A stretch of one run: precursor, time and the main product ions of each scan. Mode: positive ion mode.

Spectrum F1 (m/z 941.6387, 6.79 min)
937.602[0.01]
937.694[0.01]
938.690[0.01]
939.525[0.01]
939.595[0.01]
941.637[1.00]

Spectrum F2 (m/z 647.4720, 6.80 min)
89.061[0.02]
133.086[0.02]
177.111[0.01]
232.131[0.01]
643.916[0.22]
644.417[0.11]
644.920[0.04]
645.427[0.02]
647.470[1.00]

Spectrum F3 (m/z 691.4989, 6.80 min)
89.061[0.02]
133.088[0.01]
177.115[0.01]
219.113[0.01]
221.145[0.01]
283.265[0.01]
479.298[0.01]
687.438[0.04]
687.941[0.14]
688.444[0.10]
688.951[0.02]
689.399[0.01]
689.453[0.02]
689.526[0.01]
691.497[1.00]

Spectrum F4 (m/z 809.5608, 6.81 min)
805.524[0.01]
805.606[0.01]
806.608[0.01]
807.494[0.01]
807.539[0.01]
809.559[1.00]

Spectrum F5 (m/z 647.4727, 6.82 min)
87.048[0.01]
89.061[0.03]
133.086[0.03]
155.099[0.01]
221.138[0.01]
257.247[0.01]
283.267[0.01]
643.403[0.01]
643.917[0.21]
644.418[0.13]
644.522[0.01]
644.919[0.06]
645.431[0.02]
647.471[1.00]

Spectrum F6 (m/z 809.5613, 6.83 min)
133.084[0.01]
805.511[0.01]
805.617[0.01]
806.008[0.01]
806.614[0.01]
807.447[0.01]
809.560[1.00]

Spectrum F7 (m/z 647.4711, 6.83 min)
87.044[0.01]
89.061[0.02]
99.118[0.01]
133.084[0.02]
177.113[0.02]
183.211[0.01]
283.264[0.02]
643.408[0.01]
643.914[0.20]
644.415[0.14]
644.503[0.01]
644.920[0.04]
645.415[0.02]
645.458[0.03]
647.471[1.00]

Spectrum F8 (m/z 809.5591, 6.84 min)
805.528[0.01]
805.606[0.02]
806.612[0.01]
807.543[0.01]
809.560[1.00]

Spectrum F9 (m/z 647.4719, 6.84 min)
89.057[0.01]
117.089[0.01]
133.086[0.02]
166.092[0.01]
177.109[0.01]
199.139[0.01]
283.263[0.05]
284.268[0.01]
621.406[0.01]
643.417[0.01]
643.913[0.16]
644.418[0.13]
644.917[0.06]
645.426[0.02]
647.470[1.00]

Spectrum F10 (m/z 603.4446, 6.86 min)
87.046[0.01]
89.060[0.03]
102.070[0.01]
117.091[0.01]
133.087[0.03]
177.112[0.02]
188.103[0.01]
199.127[0.01]
221.138[0.02]
232.130[0.01]
283.265[0.05]
284.268[0.01]
599.889[0.23]
600.391[0.18]
600.893[0.06]
601.425[0.02]
603.443[1.00]

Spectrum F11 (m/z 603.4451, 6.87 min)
87.045[0.01]
89.059[0.04]
102.067[0.01]
117.090[0.01]
123.116[0.01]
133.085[0.03]
135.099[0.01]
173.116[0.01]
177.112[0.02]
183.215[0.01]
251.079[0.01]
283.262[0.04]
284.265[0.01]
309.278[0.01]
439.351[0.01]
595.398[0.01]
599.888[0.19]
600.392[0.12]
600.890[0.05]
601.400[0.02]
603.444[1.00]

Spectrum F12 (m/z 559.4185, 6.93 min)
83.087[0.01]
85.103[0.01]
87.048[0.01]
89.060[0.03]
119.088[0.01]
133.087[0.04]
177.113[0.03]
227.247[0.01]
268.215[0.01]
279.206[0.01]
283.265[0.08]
284.266[0.01]
309.281[0.01]
323.736[0.01]
551.376[0.01]
555.863[0.04]
556.361[0.08]
556.865[0.05]
557.394[0.02]
559.418[1.00]

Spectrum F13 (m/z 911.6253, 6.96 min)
133.087[0.01]
907.596[0.03]
907.663[0.02]
908.596[0.03]
909.602[0.02]
911.627[1.00]

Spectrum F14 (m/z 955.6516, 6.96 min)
199.133[0.01]
283.264[0.01]
951.624[0.06]
951.713[0.02]
952.628[0.04]
952.700[0.01]
953.627[0.02]
955.653[1.00]

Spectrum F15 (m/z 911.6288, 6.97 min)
133.086[0.01]
271.257[0.01]
283.263[0.01]
907.593[0.04]
907.683[0.01]
908.600[0.04]
908.668[0.01]
909.607[0.02]
911.626[1.00]

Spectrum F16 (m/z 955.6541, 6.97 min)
951.625[0.05]
951.706[0.02]
952.623[0.04]
953.628[0.02]
955.652[1.00]

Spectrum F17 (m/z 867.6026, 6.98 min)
863.570[0.02]
863.658[0.01]
863.996[0.01]
864.482[0.01]
864.581[0.02]
864.657[0.01]
865.578[0.02]
867.602[1.00]

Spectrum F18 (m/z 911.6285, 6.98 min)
907.503[0.01]
907.600[0.05]
907.669[0.02]
908.602[0.04]
909.597[0.02]
911.628[1.00]

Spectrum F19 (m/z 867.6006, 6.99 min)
863.572[0.03]
863.647[0.01]
864.567[0.02]
864.659[0.01]
865.575[0.01]
867.602[1.00]

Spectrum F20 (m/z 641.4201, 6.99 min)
89.060[0.24]
113.133[0.03]
133.085[0.18]
145.084[0.04]
177.114[0.13]
189.114[0.04]
221.137[0.05]
309.279[1.00]
310.283[0.20]
311.287[0.04]
630.407[0.03]
638.385[0.12]
638.437[0.03]
638.890[0.10]
639.389[0.05]

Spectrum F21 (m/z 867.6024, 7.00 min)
133.087[0.01]
863.567[0.03]
863.650[0.02]
864.573[0.03]
864.657[0.01]
865.578[0.01]
867.602[1.00]

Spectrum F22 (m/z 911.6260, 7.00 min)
907.597[0.05]
907.684[0.02]
908.595[0.05]
909.607[0.02]
911.628[1.00]

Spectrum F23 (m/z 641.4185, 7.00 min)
85.102[0.04]
87.044[0.06]
89.061[0.23]
133.087[0.17]
177.115[0.13]
215.128[0.03]
221.139[0.04]
265.168[0.04]
265.250[0.04]
309.280[1.00]
310.285[0.22]
315.293[0.03]
327.200[0.05]
630.410[0.03]
638.391[0.16]
638.913[0.12]
639.404[0.05]
639.913[0.04]

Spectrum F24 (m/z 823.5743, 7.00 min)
89.060[0.01]
819.543[0.03]
819.641[0.01]
820.553[0.03]
821.467[0.01]
821.553[0.02]
823.576[1.00]

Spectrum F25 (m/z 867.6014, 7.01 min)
863.572[0.03]
863.648[0.01]
864.574[0.03]
864.655[0.01]
865.579[0.01]
867.600[1.00]

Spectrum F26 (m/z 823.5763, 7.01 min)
184.076[0.01]
819.558[0.01]
819.620[0.01]
820.544[0.03]
821.550[0.01]
821.643[0.01]
823.576[1.00]

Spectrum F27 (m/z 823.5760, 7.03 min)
819.546[0.02]
819.630[0.01]
820.541[0.02]
820.626[0.01]
821.559[0.01]
823.575[1.00]

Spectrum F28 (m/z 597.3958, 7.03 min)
81.070[0.03]
83.086[0.04]
87.045[0.04]
89.060[0.24]
101.062[0.03]
117.092[0.04]
133.085[0.24]
177.113[0.11]
221.139[0.07]
265.166[0.04]
265.252[0.05]
309.279[1.00]
310.284[0.23]
311.282[0.03]
327.202[0.03]
594.362[0.13]
594.863[0.10]
595.366[0.04]

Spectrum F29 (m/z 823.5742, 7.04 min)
819.542[0.03]
819.632[0.01]
820.549[0.02]
821.551[0.01]
823.575[1.00]

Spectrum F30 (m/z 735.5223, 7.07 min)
89.061[0.01]
309.276[0.01]
731.494[0.01]
732.497[0.01]
733.496[0.02]
735.522[1.00]

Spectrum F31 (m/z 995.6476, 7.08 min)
85.102[0.01]
133.085[0.01]
177.112[0.01]
183.211[0.01]
309.277[0.01]
310.281[0.01]
713.387[0.02]
933.665[0.01]
934.686[0.01]
991.686[0.02]
992.594[0.01]
992.691[0.01]
993.695[0.01]
995.647[1.00]

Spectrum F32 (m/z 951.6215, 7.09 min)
89.060[0.01]
133.088[0.01]
177.109[0.01]
191.129[0.01]
283.262[0.01]
309.280[0.01]
669.366[0.01]
889.642[0.01]
947.673[0.02]
951.622[1.00]

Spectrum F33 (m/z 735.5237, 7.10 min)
731.489[0.01]
731.563[0.01]
732.496[0.02]
733.456[0.01]
735.522[1.00]

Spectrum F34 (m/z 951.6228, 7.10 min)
87.043[0.01]
133.084[0.01]
177.110[0.01]
183.211[0.01]
271.266[0.01]
309.279[0.02]
310.282[0.01]
315.294[0.01]
669.364[0.01]
670.364[0.01]
889.644[0.01]
947.678[0.01]
948.659[0.01]
949.629[0.01]
951.623[1.00]

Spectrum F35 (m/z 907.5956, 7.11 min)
89.059[0.01]
133.085[0.02]
177.110[0.01]
179.128[0.01]
309.278[0.01]
310.280[0.01]
625.346[0.01]
845.615[0.01]
890.642[0.01]
903.651[0.01]
904.635[0.01]
904.685[0.01]
905.571[0.01]
907.596[1.00]

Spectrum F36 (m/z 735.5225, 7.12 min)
307.267[0.01]
731.495[0.01]
731.568[0.01]
732.495[0.03]
733.457[0.01]
733.503[0.01]
735.522[1.00]

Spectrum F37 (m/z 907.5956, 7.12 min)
89.060[0.01]
133.085[0.01]
177.113[0.01]
183.212[0.01]
309.276[0.01]
310.279[0.01]
625.333[0.01]
626.345[0.01]
845.616[0.01]
904.635[0.01]
905.571[0.01]
905.659[0.01]
907.594[1.00]

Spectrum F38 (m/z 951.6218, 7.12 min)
89.060[0.01]
133.086[0.01]
183.213[0.01]
265.167[0.01]
309.278[0.01]
310.288[0.01]
594.361[0.01]
669.364[0.01]
670.372[0.01]
930.638[0.01]
947.676[0.01]
948.679[0.01]
951.622[1.00]

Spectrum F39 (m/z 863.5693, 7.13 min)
87.045[0.01]
89.058[0.01]
133.085[0.02]
177.116[0.01]
271.262[0.01]
283.261[0.01]
309.279[0.01]
310.286[0.01]
581.321[0.01]
801.600[0.01]
845.625[0.01]
846.606[0.01]
859.531[0.01]
859.592[0.01]
859.650[0.01]
860.560[0.01]
860.620[0.01]
861.017[0.01]
861.542[0.02]
863.568[1.00]

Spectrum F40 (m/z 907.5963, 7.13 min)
89.060[0.02]
113.131[0.01]
133.085[0.03]
177.110[0.01]
309.283[0.01]
310.285[0.01]
625.340[0.01]
845.608[0.01]
903.645[0.01]
904.646[0.01]
905.545[0.01]
907.598[1.00]
